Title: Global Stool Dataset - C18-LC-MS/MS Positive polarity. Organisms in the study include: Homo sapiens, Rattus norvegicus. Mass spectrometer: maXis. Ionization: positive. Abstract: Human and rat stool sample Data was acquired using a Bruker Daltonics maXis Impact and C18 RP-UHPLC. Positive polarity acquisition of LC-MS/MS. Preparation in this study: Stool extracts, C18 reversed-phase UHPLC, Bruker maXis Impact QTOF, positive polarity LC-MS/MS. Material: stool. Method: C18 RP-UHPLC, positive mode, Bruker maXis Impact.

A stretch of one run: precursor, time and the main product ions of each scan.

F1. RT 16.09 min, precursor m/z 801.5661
371.237:35 409.757:39 438.286:30 467.293:100 467.818:28 496.310:27 496.828:28 525.348:52 525.868:30 561.369:26 583.400:28 612.421:34 737.496:27 772.270:29

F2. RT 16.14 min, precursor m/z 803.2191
158.959:3 186.125:3 226.948:7 380.241:5 438.287:3 467.309:3 467.800:3 468.311:2 496.329:3 554.363:3 621.414:3 737.504:3 783.867:3 803.216:100

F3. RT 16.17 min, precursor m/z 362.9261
90.977:16 131.082:8 139.072:10 153.109:9 158.963:100 167.987:8 179.011:9 191.063:8 212.067:9 226.948:74 233.032:8 255.039:8 268.299:9 321.105:9

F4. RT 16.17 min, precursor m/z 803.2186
158.961:3 186.123:4 226.950:16 351.719:3 362.925:4 380.241:4 409.269:5 430.912:4 438.291:5 583.393:4 612.399:3 621.430:3 795.547:2 803.222:100

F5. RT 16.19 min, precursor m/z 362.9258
90.974:9 109.132:9 118.034:9 143.081:10 158.963:100 161.023:9 179.102:9 179.970:9 181.019:9 226.949:83 228.966:9 229.026:10 266.008:10 360.364:10

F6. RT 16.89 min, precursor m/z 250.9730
113.966:20 115.959:100 117.958:12 118.994:11 133.969:43 153.899:8 167.914:13 185.933:12 197.821:8 199.915:9 203.878:8 206.919:13 228.836:8 244.938:10
